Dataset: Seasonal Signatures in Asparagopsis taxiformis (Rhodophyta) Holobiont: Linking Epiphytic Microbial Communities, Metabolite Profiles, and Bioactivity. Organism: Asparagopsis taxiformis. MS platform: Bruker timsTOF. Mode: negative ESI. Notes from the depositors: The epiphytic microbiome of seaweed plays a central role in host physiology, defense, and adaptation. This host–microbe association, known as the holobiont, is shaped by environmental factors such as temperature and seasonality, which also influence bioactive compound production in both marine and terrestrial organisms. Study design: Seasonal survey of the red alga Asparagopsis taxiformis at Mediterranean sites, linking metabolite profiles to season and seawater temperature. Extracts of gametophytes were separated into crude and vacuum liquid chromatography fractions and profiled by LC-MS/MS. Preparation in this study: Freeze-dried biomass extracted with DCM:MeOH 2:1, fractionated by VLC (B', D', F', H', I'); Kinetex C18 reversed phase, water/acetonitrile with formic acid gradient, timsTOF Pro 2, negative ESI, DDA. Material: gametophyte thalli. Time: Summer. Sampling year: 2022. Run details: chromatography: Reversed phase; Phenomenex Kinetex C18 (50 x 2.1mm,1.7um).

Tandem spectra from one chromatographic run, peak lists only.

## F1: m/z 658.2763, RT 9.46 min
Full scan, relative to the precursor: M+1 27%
{"productMz": [126.9050,312.9729,656.4238],
 "intensity": [100,4,3]}

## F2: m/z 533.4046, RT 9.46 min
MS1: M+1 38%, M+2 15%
{"productMz": [126.9049,329.2874,473.3839,474.3859,475.3900],
 "intensity": [28,4,100,39,6]}

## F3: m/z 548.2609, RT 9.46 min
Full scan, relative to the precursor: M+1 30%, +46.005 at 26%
{"productMz": [126.9047,170.8442,216.8342,325.2603],
 "intensity": [100,32,40,43]}

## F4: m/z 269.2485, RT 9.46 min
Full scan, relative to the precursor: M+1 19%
{"productMz": [251.2372,269.2484],
 "intensity": [2,100]}

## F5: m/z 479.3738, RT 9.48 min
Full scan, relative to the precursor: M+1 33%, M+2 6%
{"productMz": [126.9029],
 "intensity": [100]}

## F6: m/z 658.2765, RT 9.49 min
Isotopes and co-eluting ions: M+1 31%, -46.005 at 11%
{"productMz": [126.9052,196.8420,255.2253,611.3331],
 "intensity": [100,4,4,5]}

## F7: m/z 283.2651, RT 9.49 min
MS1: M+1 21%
{"productMz": [282.2519,283.2596],
 "intensity": [86,100]}

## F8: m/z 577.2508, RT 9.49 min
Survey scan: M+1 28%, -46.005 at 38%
{"productMz": [126.9047,269.2462],
 "intensity": [100,23]}

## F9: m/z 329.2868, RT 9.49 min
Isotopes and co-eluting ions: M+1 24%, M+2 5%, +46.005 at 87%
{"productMz": [269.2488,270.2525,283.2674,311.2784,313.2595,329.2869],
 "intensity": [38,5,5,10,9,100]}

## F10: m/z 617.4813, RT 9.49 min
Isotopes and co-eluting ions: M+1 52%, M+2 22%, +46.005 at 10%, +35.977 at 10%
{"productMz": [126.9047,363.1853,364.1872,531.3743,532.3781,601.4502,602.4417,602.4592,617.4808],
 "intensity": [100,60,27,74,21,65,17,35,34]}

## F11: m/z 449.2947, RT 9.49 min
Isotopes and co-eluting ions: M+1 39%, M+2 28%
{"productMz": [126.9050,363.1841,364.1900,387.2715,405.2829,433.2630,434.2686],
 "intensity": [25,100,32,15,17,50,16]}

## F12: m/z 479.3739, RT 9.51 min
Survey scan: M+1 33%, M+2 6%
{"productMz": [126.9054],
 "intensity": [100]}

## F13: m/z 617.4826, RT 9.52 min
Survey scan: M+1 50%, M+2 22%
{"productMz": [126.9043,349.2165,363.1857,364.1832,531.3710,532.3467,532.3735,601.4513,602.4563,617.4765],
 "intensity": [63,32,85,23,48,21,19,100,55,32]}

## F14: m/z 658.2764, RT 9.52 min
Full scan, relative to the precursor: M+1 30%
{"productMz": [126.9044,196.8434,284.2584],
 "intensity": [100,3,4]}

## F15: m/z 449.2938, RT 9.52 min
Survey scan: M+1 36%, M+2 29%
{"productMz": [363.1836,364.1861,433.2649,434.2628],
 "intensity": [100,30,69,57]}

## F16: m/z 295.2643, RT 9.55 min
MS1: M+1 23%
{"productMz": [295.2654,295.2984],
 "intensity": [100,7]}

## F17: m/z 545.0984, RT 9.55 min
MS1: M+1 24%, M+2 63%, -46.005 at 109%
{"productMz": [170.8445,172.8425],
 "intensity": [98,100]}

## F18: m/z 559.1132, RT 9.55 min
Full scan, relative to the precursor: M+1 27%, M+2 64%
{"productMz": [126.9051],
 "intensity": [100]}

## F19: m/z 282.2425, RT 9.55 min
{"productMz": [251.2379,282.2446],
 "intensity": [26,100]}

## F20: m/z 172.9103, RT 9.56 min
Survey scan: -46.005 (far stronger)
{"productMz": [154.9466],
 "intensity": [100]}

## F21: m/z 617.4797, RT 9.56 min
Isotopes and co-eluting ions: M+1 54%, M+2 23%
{"productMz": [126.9048,363.1866,364.1844,365.1803,531.3766,532.3759,601.4517,602.4561,617.4837],
 "intensity": [100,56,14,13,48,40,44,27,27]}

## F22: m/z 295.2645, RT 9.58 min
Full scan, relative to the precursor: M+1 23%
{"productMz": [295.2641,295.2878],
 "intensity": [100,3]}

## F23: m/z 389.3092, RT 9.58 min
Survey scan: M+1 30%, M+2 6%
{"productMz": [329.2877,330.2921],
 "intensity": [100,78]}

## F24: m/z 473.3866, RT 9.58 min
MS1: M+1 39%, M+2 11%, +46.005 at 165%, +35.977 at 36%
{"productMz": [126.9041,473.3833],
 "intensity": [24,100]}

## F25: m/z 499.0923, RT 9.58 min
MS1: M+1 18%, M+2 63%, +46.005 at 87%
{"productMz": [126.9047,496.9371],
 "intensity": [100,21]}

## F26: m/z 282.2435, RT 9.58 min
{"productMz": [253.2490,282.2423],
 "intensity": [39,100]}

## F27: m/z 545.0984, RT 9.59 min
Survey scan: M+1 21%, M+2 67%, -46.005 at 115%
{"productMz": [126.7404,126.9047,172.8415,467.2367],
 "intensity": [12,100,9,10]}

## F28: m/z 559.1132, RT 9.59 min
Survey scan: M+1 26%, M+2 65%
{"productMz": [126.9064,294.2415],
 "intensity": [100,72]}

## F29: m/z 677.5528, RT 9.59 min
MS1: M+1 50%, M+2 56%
{"productMz": [126.9038,269.2482],
 "intensity": [100,18]}

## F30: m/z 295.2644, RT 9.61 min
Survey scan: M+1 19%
{"productMz": [295.2647],
 "intensity": [100]}

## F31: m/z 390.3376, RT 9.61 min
{"productMz": [126.9041,295.2635,329.2913],
 "intensity": [76,78,100]}

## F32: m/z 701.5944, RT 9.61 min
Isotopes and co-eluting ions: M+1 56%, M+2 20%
{"productMz": [126.9054,312.2920,313.2920,476.2745,516.2870,641.5251,641.5743,642.5748,643.5743],
 "intensity": [7,9,5,2,2,3,100,42,12]}

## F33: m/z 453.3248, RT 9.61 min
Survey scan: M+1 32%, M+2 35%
{"productMz": [126.9047,378.2592,389.2519,390.2613,407.2643,408.2692,409.2599],
 "intensity": [78,19,65,24,100,76,20]}

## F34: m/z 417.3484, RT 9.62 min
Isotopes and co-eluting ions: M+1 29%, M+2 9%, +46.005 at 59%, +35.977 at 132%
{"productMz": [255.2331],
 "intensity": [100]}

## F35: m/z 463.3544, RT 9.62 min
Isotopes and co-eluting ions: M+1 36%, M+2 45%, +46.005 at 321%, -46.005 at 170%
{"productMz": [126.9041,126.9069,405.2855],
 "intensity": [53,47,100]}

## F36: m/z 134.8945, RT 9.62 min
{"productMz": [134.8951],
 "intensity": [100]}

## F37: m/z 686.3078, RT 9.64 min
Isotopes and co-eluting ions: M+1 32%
{"productMz": [126.9054,312.2911,641.5739,642.5780],
 "intensity": [61,25,100,21]}

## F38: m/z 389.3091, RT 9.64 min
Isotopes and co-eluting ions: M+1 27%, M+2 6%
{"productMz": [329.2919,330.2853],
 "intensity": [100,47]}

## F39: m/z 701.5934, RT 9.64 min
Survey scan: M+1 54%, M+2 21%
{"productMz": [126.9046,282.9971,295.2649,312.2896,313.2905,456.2640,476.2713,496.2864,497.2807,516.2798,540.2705,641.5728,642.5753,643.5734],
 "intensity": [13,3,3,28,7,2,4,8,3,3,2,100,56,16]}

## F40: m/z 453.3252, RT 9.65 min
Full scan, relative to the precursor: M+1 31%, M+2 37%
{"productMz": [126.9048,389.2563,407.2654,408.2700,409.2626],
 "intensity": [29,56,100,30,17]}

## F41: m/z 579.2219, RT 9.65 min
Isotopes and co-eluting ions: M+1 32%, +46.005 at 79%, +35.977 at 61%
{"productMz": [126.9045,187.8761],
 "intensity": [100,9]}

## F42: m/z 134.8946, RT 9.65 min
{"productMz": [134.8945],
 "intensity": [100]}

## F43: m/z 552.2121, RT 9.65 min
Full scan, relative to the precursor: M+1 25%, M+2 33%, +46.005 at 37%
{"productMz": [126.9043,533.3513,535.3556],
 "intensity": [40,100,24]}

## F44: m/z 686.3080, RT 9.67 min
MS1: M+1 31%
{"productMz": [126.9055,134.8965,220.9478,312.2860,312.2932,313.2968,641.5728,642.5751],
 "intensity": [75,9,9,13,11,7,100,25]}

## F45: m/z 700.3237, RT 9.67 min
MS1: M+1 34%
{"productMz": [126.9050,196.8360,244.9866,252.7912,305.0018,312.2905,313.2928,457.2772,476.2779,496.2811,516.2870,641.5734,642.5743],
 "intensity": [13,2,2,2,3,49,6,3,5,4,9,100,31]}

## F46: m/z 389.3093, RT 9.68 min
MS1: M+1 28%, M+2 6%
{"productMz": [295.2505,295.2684,329.2896,330.2885],
 "intensity": [43,39,100,46]}

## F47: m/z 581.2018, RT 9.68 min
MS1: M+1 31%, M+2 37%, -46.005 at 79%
{"productMz": [104.5118,126.9047,169.1542,187.8747],
 "intensity": [2,100,2,5]}

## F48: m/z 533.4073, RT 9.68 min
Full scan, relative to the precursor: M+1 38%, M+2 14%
{"productMz": [126.9057,143.0864,219.0885,458.3523,473.3850,474.3878,475.3844],
 "intensity": [8,3,4,2,100,30,6]}

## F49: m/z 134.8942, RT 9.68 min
{"productMz": [134.8941],
 "intensity": [100]}

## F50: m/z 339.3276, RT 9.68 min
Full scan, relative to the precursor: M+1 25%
{"productMz": [295.2659,339.3270],
 "intensity": [30,100]}

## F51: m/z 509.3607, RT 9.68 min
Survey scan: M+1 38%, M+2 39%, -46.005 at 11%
{"productMz": [126.9056,434.2631],
 "intensity": [100,52]}

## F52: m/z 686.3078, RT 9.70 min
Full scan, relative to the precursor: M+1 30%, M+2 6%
{"productMz": [126.9049,284.9959,312.2909,313.2921,325.0103,329.2872,476.2719,497.2820,516.2831,641.5721,642.5762],
 "intensity": [31,6,17,17,7,6,7,8,6,100,39]}

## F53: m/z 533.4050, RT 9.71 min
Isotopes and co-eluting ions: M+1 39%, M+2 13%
{"productMz": [126.9042,219.0873,351.8849,457.3495,473.3848,474.3870,475.3721,475.3864],
 "intensity": [19,4,2,3,100,33,3,5]}

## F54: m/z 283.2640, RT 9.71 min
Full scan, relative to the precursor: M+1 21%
{"productMz": [221.0679,283.2638],
 "intensity": [24,100]}

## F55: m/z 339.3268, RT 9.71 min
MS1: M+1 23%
{"productMz": [295.2645,339.3276],
 "intensity": [26,100]}

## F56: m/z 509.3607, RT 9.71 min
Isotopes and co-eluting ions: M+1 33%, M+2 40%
{"productMz": [126.9036],
 "intensity": [100]}

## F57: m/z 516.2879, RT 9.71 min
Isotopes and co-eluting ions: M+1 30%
{"productMz": [126.9040],
 "intensity": [100]}

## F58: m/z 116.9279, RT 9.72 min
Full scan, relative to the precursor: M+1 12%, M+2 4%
{"productMz": [100.9283],
 "intensity": [100]}

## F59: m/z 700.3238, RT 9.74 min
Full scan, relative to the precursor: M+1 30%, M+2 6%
{"productMz": [126.9058,305.0056,312.2909,313.2954,436.2642,456.2715,476.2755,477.2806,496.2814,516.2895,517.2930,540.2701,641.5729,641.6180,642.5733],
 "intensity": [8,3,47,13,3,6,11,4,8,5,2,5,100,3,37]}

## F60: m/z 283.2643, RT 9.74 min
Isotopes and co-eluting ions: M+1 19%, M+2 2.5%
{"productMz": [282.2469,283.2639],
 "intensity": [9,100]}
